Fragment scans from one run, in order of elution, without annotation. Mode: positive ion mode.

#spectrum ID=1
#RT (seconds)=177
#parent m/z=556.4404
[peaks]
223.0639 17
225.0614 14
268.9970 15
281.0518 12
283.0504 14
355.0698 23
356.0712 16
357.0688 67
371.1018 36
372.1021 26
373.1006 100
539.1454 16
539.2568 31
556.4445 18

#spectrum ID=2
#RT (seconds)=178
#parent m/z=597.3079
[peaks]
59.0637 47
165.0939 8
219.1781 9
280.2372 10
281.2445 14
455.1396 42
537.2795 85
544.4818 22
561.4828 10
562.1515 19
562.4894 35
579.4312 8
579.4952 37
597.3019 100

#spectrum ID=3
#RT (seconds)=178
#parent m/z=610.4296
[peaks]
151.0757 24
175.0752 2
355.0655 2
417.3733 60
441.3723 3
482.3778 9
539.3787 2
557.3810 16
557.4642 2
575.4656 3
575.5190 2
593.3915 2
593.4650 2
610.4261 100

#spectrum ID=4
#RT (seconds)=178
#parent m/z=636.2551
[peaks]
100.1131 26
355.2237 2
384.9514 6
446.9688 3
446.9825 2
462.9970 15
524.9738 2
525.0123 23
541.0484 23
554.2574 2
576.0963 5
601.0826 4
619.1010 2
636.2536 100

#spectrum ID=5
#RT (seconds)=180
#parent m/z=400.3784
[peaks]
74.0955 2
88.1129 73
199.0811 3
200.0776 4
271.1391 2
311.2915 88
339.9563 3
339.9732 4
364.3114 3
365.3380 7
383.2349 4
383.2788 5
383.3371 4
400.3754 100

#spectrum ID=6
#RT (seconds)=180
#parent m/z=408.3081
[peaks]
81.0186 11
149.0225 62
167.0353 7
192.1378 8
206.1489 10
221.1749 58
248.1564 8
250.1772 81
266.1734 28
362.3019 19
391.2813 40
406.2904 21
406.3052 7
408.3064 100

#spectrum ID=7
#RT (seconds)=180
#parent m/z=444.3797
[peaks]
59.0623 36
100.1101 2
102.1272 2
185.1156 3
257.2471 2
310.2104 2
315.1705 2
323.2189 2
323.2365 4
324.2303 25
381.3698 3
383.2556 1
384.2549 4
444.3781 100

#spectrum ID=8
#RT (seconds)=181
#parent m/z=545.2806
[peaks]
165.0295 4
183.0413 18
229.0019 33
379.1045 12
435.1706 100
545.2822 47

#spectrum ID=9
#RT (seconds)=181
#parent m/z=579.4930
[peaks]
119.0872 8
120.0906 11
185.1211 5
279.2274 5
295.2318 4
415.1434 5
415.1607 8
457.2007 5
507.4569 4
525.4553 6
534.2801 47
543.4633 8
561.4909 43
579.4998 100

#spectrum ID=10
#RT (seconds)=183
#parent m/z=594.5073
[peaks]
279.2294 5
363.1707 3
391.3603 5
405.3719 13
419.3872 5
425.3444 3
447.3512 3
477.3963 6
523.4454 7
523.4695 3
541.4614 13
559.4695 100
577.4836 60
594.5020 29

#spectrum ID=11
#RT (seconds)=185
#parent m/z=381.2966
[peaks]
56.9672 1
59.0627 1
99.0916 1
181.1318 2
218.9272 2
260.9621 2
321.2150 2
323.2224 21
381.2984 100

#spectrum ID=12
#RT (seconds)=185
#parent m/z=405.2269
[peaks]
59.0649 1
262.1114 1
327.2930 2
345.2133 5
345.2243 1
347.2299 2
363.2136 4
387.3232 2
405.2300 100

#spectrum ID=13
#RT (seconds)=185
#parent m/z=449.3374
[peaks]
59.0628 41
104.9921 8
243.0135 12
243.0311 2
267.9973 3
315.2319 10
367.2819 100
389.2060 4
389.2574 51
405.2492 3
407.2631 4
417.1509 3
423.2701 5
431.3488 10

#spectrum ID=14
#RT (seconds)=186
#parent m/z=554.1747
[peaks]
207.0305 13
223.0636 27
267.0009 22
281.0518 31
297.0778 6
341.0198 13
355.0669 81
357.0786 4
371.0999 100
419.1799 4
420.1804 16
429.0883 6
519.1483 8
537.1351 11

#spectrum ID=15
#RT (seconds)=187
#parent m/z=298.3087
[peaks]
101.0585 3
102.1283 1
128.0727 2
136.9184 1
185.1248 1
199.1689 2
228.2259 5
228.2329 11
245.1621 1
256.1663 2
263.2371 2
280.2690 5
281.2160 1
298.3106 100

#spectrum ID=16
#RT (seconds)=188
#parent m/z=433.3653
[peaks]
59.0640 1
119.0899 1
120.0906 3
135.0840 1
136.0836 1
281.1320 1
299.2539 2
321.0142 1
367.2849 8
373.0548 2
373.2939 12
415.3534 8
416.2184 9
433.3645 100

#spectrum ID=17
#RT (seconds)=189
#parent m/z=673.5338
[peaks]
329.2431 100
367.2825 17
389.2619 6
613.5043 6
673.5345 61

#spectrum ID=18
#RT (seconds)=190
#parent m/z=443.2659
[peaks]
309.2097 24
323.2262 100
341.2365 2
383.2465 19
383.2849 5

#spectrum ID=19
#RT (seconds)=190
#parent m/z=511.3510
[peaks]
59.0638 22
104.1060 2
184.0747 6
317.1951 1
330.2562 2
331.2142 2
390.2588 3
391.2568 3
451.2647 8
455.1267 6
511.3525 100

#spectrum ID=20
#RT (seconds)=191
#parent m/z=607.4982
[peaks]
323.2254 100
341.2447 3
547.2518 4
607.4930 78

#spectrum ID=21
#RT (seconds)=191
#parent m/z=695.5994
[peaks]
350.3029 2
351.3079 100
580.5374 4
635.4656 2
695.6004 31

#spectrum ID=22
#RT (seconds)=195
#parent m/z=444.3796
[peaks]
59.0630 43
100.1133 3
185.1136 1
309.2084 1
310.2146 3
315.1798 2
323.2270 8
324.2308 23
384.2515 6
399.2543 2
409.3686 2
427.3044 3
427.3759 1
444.3805 100

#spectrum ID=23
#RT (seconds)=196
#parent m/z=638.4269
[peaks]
59.0632 18
465.0005 1
527.0133 1
543.0402 1
582.2462 1
582.2845 1
603.0830 1
621.3148 2
636.3856 1
638.4271 100

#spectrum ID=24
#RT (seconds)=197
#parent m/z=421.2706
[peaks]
57.0728 4
88.1142 5
113.0005 23
169.0262 100
240.9927 8
256.9616 3
257.0034 16
300.9934 6
316.8967 5
338.9924 5
386.3228 4
386.3496 5
404.3382 4
421.2720 82

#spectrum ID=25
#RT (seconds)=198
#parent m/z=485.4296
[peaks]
83.0870 3
100.1135 52
268.2986 2
298.2948 2
326.2885 2
444.2632 2
485.4312 100

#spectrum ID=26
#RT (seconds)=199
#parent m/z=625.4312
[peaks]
165.0976 2
279.1146 2
505.3569 3
506.0647 3
509.1803 4
521.2189 6
565.2201 6
565.2441 6
565.2615 7
565.3015 2
565.3549 10
590.5048 1
607.4633 4
625.4282 100

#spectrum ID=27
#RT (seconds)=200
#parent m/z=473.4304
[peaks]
59.0634 9
88.1130 17
301.1412 8
413.2662 100
413.3060 2
473.4297 20

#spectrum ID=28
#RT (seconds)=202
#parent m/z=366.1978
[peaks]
88.1126 32
119.0836 3
201.0468 5
201.0541 4
279.0931 100
306.1327 5
306.1796 2
306.2796 4
314.9246 2

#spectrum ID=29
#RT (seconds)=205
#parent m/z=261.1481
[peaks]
83.0467 31
98.9759 100
99.9781 9
101.0074 17
140.0049 41
140.9710 10
141.0435 72
159.0318 16

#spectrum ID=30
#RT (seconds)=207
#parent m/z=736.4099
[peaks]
100.1143 7
262.9851 2
391.2930 1
413.2712 3
606.3102 4
637.3403 19
676.3701 2
736.4130 100

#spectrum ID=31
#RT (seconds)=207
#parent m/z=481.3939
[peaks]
88.1140 45
89.1156 22
90.1197 5
257.0027 18
361.0051 11
421.2913 23
481.3957 100

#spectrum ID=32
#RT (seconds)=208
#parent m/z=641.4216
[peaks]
219.1760 100
447.3769 5
448.3850 15
458.4027 4
467.9905 3
581.2440 5
582.3787 3
582.3979 6
590.1705 3
606.1842 14
606.2100 4
606.3925 3
624.2934 3
624.4025 5

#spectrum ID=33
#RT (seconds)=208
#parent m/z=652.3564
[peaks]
88.1139 21
413.2659 1
541.0172 1
592.4031 4
652.3542 100

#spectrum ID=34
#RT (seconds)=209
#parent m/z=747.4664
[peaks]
177.0903 11
276.0997 18
382.1386 6
400.1502 6
438.2035 16
456.2135 5
506.1910 34
562.2570 43
600.3052 5
618.3176 100
674.3821 36
687.3350 6
730.4423 15
747.4698 49

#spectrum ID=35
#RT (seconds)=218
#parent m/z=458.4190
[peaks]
88.1130 18
100.1137 27
173.0447 9
286.1682 17
323.2264 27
324.2304 76
338.2440 34
361.3311 8
397.2950 28
398.2355 8
398.2629 17
398.2924 100
405.3820 7
441.3232 9

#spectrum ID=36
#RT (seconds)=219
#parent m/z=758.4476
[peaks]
88.1128 7
184.0727 29
281.0500 4
295.0934 1
341.0252 2
355.0707 4
584.9843 1
628.1968 1
647.0093 1
696.6697 1
758.4485 100

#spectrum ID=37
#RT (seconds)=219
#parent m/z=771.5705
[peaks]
381.2997 4
413.2666 100
672.3406 2
771.5714 25

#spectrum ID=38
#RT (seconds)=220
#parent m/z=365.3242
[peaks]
59.0694 1
88.1134 2
152.0425 2
180.0392 1
185.0419 2
200.9382 2
200.9872 1
203.0508 4
222.1254 1
224.1441 2
305.1688 1
323.2250 4
347.3439 2
365.3232 100

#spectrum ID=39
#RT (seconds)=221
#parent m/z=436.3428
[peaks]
71.0884 3
113.1308 3
149.0226 53
167.0313 8
184.0793 1
261.1485 6
271.9754 1
279.1599 10
391.2820 62
419.3054 2
419.3687 2
436.3398 100

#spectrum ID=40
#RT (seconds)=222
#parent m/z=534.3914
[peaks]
69.0362 4
88.1138 33
143.1177 10
144.1058 4
149.0250 7
439.1337 44
474.2836 10
499.2200 13
516.4419 7
534.3863 100

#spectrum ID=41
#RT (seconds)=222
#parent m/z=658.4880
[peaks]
100.1144 1
133.0638 2
177.0900 26
221.1111 1
268.1541 1
318.1837 1
318.1926 1
459.2587 5
598.2148 1
598.2701 2
598.4204 2
598.4465 2
658.4855 100

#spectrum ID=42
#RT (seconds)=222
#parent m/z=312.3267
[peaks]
74.0971 1
88.1150 1
102.0908 1
133.0605 1
161.0945 1
211.1114 1
221.1147 3
222.1213 1
227.1346 1
256.2619 19
277.2132 2
295.1962 4
295.2136 1
312.3255 100

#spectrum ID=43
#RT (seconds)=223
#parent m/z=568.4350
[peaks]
88.1141 34
135.1157 1
398.1908 5
414.2598 5
440.1532 2
487.4542 7
533.4478 7
550.3752 25
551.4670 3
568.4363 100

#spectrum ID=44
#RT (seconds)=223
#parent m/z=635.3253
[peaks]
163.1111 2
219.1723 4
223.0515 2
241.1923 1
271.2067 2
279.1062 1
305.0303 1
361.0951 4
411.0786 1
467.1234 3
467.1423 4
523.2049 14
579.2619 16
635.3220 100

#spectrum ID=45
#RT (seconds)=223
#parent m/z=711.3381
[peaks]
59.0658 9
135.0616 32
136.0686 10
526.0217 16
536.9915 9
537.9957 11
538.0215 54
600.0354 54
615.0448 7
616.0598 43
651.3448 24
676.0948 10
694.1163 8
711.3373 100

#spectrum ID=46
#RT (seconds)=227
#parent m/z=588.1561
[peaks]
135.0626 46
313.2360 11
326.9633 60
388.9919 8
403.0322 35
405.8848 8
415.0352 28
465.0484 9
477.0553 100
481.0820 13
493.0750 58
553.1245 8
571.1335 10
588.1594 44

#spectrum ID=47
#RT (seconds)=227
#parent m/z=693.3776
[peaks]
59.0611 4
358.2999 16
358.3088 14
584.1083 6
633.3637 5
693.3801 100

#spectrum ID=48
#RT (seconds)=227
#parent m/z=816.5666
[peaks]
124.9951 1
184.0729 12
676.4622 1
780.5615 1
798.4978 1
798.5663 15
816.5695 100

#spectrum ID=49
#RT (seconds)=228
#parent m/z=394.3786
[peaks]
58.0718 7
59.0631 97
88.1119 14
149.0236 57
150.0275 100
151.0294 97
152.0306 22
167.0339 18
168.0365 18
169.0375 18
195.1227 28
281.1706 12
282.1700 30
377.3195 27

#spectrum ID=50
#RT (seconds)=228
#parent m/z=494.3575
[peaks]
102.1292 11
103.1320 3
104.1138 1
322.3488 26
340.3576 12
374.2672 4
407.2678 1
420.3202 7
434.2933 6
434.3181 3
476.3451 6
476.3717 2
477.3169 2
494.3591 100

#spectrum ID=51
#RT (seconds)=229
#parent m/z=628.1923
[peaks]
207.0319 9
223.0631 28
241.0744 3
266.9998 23
281.0520 22
297.0826 8
341.0176 21
355.0703 97
371.1016 100
429.0906 17
445.1205 29
593.1573 8
611.1644 6
628.1941 76

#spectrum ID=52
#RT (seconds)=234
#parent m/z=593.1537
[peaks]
161.0984 7
221.0774 6
266.9968 34
281.0559 12
355.0700 100
384.9602 7
435.3358 7
472.9095 9
473.3286 6
532.9186 6
533.3602 8
548.9979 6
577.1140 12
593.1583 61

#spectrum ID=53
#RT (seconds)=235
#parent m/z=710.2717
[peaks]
83.0873 1
100.1129 22
135.0629 7
197.0776 3
458.9854 1
462.9959 1
525.0172 1
537.0188 25
598.9850 1
599.0300 10
615.0613 8
650.1174 2
675.0968 4
710.2706 100

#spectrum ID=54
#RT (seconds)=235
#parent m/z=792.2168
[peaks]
100.1127 21
184.0730 5
732.0827 4
732.3920 1
757.1079 4
774.5081 1
792.2221 100

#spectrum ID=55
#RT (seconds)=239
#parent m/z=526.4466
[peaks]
88.1135 56
100.1114 2
133.0882 2
326.9667 1
327.1910 2
341.0220 2
341.1851 2
403.0317 1
413.2619 4
415.0377 5
431.0731 3
491.1042 2
509.3997 3
526.4437 100

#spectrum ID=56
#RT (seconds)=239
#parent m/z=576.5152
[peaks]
123.1169 2
137.1317 2
209.1553 2
261.2199 2
279.2319 47
375.3249 2
447.3452 3
523.4501 4
541.4624 10
559.4680 100

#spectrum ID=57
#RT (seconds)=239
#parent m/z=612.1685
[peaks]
222.1142 22
281.2466 17
297.2450 13
332.1541 29
357.0705 14
457.0051 11
487.0591 90
517.2379 23
551.8860 23
553.3575 61
571.3859 13
571.4028 12
595.4773 55
612.1772 100

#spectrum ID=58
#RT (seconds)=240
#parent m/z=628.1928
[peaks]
207.0340 10
223.0611 23
241.0768 3
267.0009 22
281.0525 23
297.0821 8
341.0153 16
355.0705 95
371.1003 100
429.0923 19
445.1177 35
593.1640 13
611.1677 9
628.1913 71

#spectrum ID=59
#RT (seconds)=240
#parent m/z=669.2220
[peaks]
59.0626 3
59.0664 5
219.1750 100
279.0942 13
279.1039 5
413.2625 4
574.0916 4
596.3654 47
609.3790 9
625.3809 5
651.1584 7
669.2153 69

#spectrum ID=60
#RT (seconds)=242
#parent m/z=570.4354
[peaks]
133.0661 5
177.0908 61
371.2094 12
489.4747 2
499.4476 2
517.4752 1
553.4731 2
570.4343 100

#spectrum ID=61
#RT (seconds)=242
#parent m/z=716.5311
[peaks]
133.0659 2
149.0225 5
177.0889 17
279.1636 3
326.3402 15
391.2800 12
503.2944 2
565.2733 3
565.2953 3
597.4067 2
656.3831 4
699.3477 3
699.4303 2
716.5287 100

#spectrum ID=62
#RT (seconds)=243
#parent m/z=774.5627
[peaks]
184.0727 19
756.5518 100
774.5635 28

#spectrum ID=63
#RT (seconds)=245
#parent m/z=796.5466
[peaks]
184.0732 18
613.4803 2
737.4657 2
778.5367 59
796.5441 100

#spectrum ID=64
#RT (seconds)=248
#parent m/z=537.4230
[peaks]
59.0647 18
145.1042 6
146.1585 6
147.0668 4
326.9640 2
337.1926 6
399.0327 9
417.2939 31
433.3125 5
477.3204 26
477.3663 8
502.2150 8
535.7429 5
537.4181 100

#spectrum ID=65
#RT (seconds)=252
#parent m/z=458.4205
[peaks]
88.1129 100
132.1392 4
155.0324 4
173.0414 4
173.0541 4
285.1727 4
286.1721 11
315.1808 4
397.2961 20
398.2983 74
423.3782 3
441.2422 3
441.3144 17
458.4192 92

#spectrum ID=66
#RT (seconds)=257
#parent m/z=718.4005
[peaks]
83.0845 1
100.1125 11
184.0726 7
327.1706 1
381.2916 1
464.3274 5
700.4944 2
700.5635 1
701.2175 7
701.2388 5
718.3989 100

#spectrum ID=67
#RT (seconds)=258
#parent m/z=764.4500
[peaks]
100.1120 4
119.0830 2
133.0679 5
237.1634 8
307.1180 6
411.1700 6
429.1935 4
441.1884 2
531.2830 7
545.2476 5
579.5368 12
665.3326 17
665.3548 12
764.4521 100

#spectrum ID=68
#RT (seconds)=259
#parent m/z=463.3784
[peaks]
59.0644 4
73.0764 3
139.0723 2
165.0863 7
341.0198 12
342.0188 5
342.9800 7
347.3302 10
380.1901 13
417.3833 3
445.3618 24
445.3785 36
446.1230 3
463.3783 100

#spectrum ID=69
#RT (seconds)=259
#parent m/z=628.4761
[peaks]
133.0646 5
135.0890 3
177.0918 27
177.1143 2
223.0662 2
281.0527 2
355.0621 7
371.1039 6
415.2375 5
445.1144 3
569.3473 3
569.3666 2
611.4340 18
628.4791 100

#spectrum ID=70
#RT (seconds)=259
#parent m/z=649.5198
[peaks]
88.1126 1
184.0739 31
185.0778 11
186.0779 5
562.4048 8
589.4316 1
649.5175 100

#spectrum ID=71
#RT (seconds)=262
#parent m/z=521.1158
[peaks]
207.0306 56
223.0619 55
281.0531 100
294.9160 4
297.0800 12
299.0608 11
356.9652 11
380.8822 5
458.8386 4
503.1040 7
521.1102 13

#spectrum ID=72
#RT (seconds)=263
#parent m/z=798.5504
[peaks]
113.1332 2
149.0236 20
167.0331 7
184.0731 22
261.1473 3
279.1583 8
391.2843 89
408.3119 3
739.4717 2
780.5515 88
798.5607 100

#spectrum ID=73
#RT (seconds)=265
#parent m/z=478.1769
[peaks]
88.1134 100
207.0321 2
221.0847 2
223.0627 2
266.9990 2
281.0509 7
297.0822 3
355.0694 7
371.1023 10
478.1789 4

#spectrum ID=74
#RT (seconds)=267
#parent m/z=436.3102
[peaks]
57.0734 1
71.0876 1
98.9743 1
113.1315 3
149.0232 39
167.0343 6
184.0737 1
261.1452 3
279.1555 4
374.2705 9
376.2893 51
391.2853 48
419.1548 2
436.3076 100

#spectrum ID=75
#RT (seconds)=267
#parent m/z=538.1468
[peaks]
147.0638 3
207.0328 43
223.0634 70
265.0194 6
281.0508 100
297.0807 15
299.0650 15
326.9664 6
341.0187 3
415.0340 8
431.0646 6
503.1044 15
521.1182 43
538.1445 50

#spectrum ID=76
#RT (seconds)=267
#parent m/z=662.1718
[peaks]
135.0616 7
327.0389 4
343.0600 9
388.9803 3
400.9843 100
462.9973 6
477.0521 23
489.0538 98
539.0570 5
551.0546 5
551.0744 5
555.1032 19
567.0821 5
662.1783 34

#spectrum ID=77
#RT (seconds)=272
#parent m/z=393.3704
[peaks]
71.0883 6
109.1028 10
113.1332 4
114.1383 4
149.0242 100
150.0276 97
151.0289 63
167.0360 14
168.0381 10
169.0409 7
263.1556 5
280.1657 9
281.1636 12
393.3740 22

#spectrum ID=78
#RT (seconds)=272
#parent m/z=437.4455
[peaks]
83.0894 9
88.1140 13
100.1130 100
149.0242 18
150.0259 9
167.0348 5
256.9670 3
279.1607 6
350.3458 7
375.2787 2
377.2115 4
377.2944 18
392.2884 28
437.4453 82

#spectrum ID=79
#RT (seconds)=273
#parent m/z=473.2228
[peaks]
147.0210 10
147.1179 4
165.0309 4
210.9938 3
229.0025 4
305.0352 5
361.0963 10
413.2635 3
417.1599 100
473.2230 47

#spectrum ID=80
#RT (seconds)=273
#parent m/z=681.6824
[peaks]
279.1073 3
335.1733 3
344.3497 21
453.1169 5
509.1854 14
565.2225 3
565.2473 7
621.3094 100

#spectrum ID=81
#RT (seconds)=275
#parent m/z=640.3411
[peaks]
454.1284 3
455.1310 3
510.1896 8
511.1912 17
566.2520 3
567.2540 14
622.3152 3
623.3184 100
640.3436 22

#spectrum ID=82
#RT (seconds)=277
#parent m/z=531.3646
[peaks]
59.0633 10
119.0871 3
147.0196 6
293.0983 3
321.0285 32
351.2610 4
377.0912 43
433.1551 19
473.2843 3
475.1838 3
475.2352 8
489.2194 32
496.4083 8
531.3694 100

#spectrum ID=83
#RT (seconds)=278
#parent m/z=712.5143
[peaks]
88.1134 33
89.1162 9
184.0714 3
453.1174 2
509.1815 3
621.3069 20
623.3174 5
643.2765 6
643.3035 9
652.2996 4
652.3898 2
694.3614 24
695.3359 3
712.5126 100

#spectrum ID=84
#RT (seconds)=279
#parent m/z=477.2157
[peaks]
159.0818 3
193.0412 2
213.1650 3
215.1452 11
223.0523 15
243.1753 4
271.2061 17
279.1150 24
305.0342 13
335.1777 52
361.0974 34
417.1603 100
477.2148 7

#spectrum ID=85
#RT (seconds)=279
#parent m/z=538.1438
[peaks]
147.0663 4
207.0333 35
221.0838 4
223.0656 57
265.0246 3
281.0529 100
297.0831 14
299.0640 10
326.9718 6
400.9836 12
415.0397 8
503.1027 24
521.1190 90
538.1457 43

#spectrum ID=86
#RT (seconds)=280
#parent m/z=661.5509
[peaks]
124.9992 2
184.0738 100
643.5250 3

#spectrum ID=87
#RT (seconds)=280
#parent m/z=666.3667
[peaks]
335.1771 2
433.1538 3
453.1224 3
509.1854 11
565.2486 9
621.3104 97
666.3680 100

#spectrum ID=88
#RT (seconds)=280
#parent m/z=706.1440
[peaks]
341.0251 52
356.0738 59
357.0705 95
358.0725 65
359.0696 92
373.0978 95
374.1011 100
431.0883 97
433.0862 97
447.1217 100
449.1113 54
621.3087 60
646.2956 81
671.1762 86

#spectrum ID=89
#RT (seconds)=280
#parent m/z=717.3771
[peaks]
97.0767 29
184.0742 39
252.2719 4
264.2667 10
265.2742 5
518.4985 5
519.4800 4
519.4986 8
519.5132 5
537.5099 17
621.3156 5
643.2836 3
699.5707 49
717.3813 100

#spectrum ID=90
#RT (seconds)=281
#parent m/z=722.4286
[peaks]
60.0839 1
100.1132 2
101.1126 1
102.1291 36
433.1554 1
453.1212 1
509.1859 3
565.2479 2
621.3113 39
623.3164 1
722.4285 100

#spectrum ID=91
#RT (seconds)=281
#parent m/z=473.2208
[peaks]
147.0213 11
147.1189 3
159.0193 2
165.0298 4
229.0037 5
305.0343 4
361.0983 13
361.2005 2
413.2597 2
417.1591 100
473.2229 46

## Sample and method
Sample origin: Rattus norvegicus
Method: RP LC-QTOF
Material: plasma
Title: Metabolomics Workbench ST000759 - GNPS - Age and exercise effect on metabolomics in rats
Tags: Metabolomics Workbench, ST000759, MS analysis
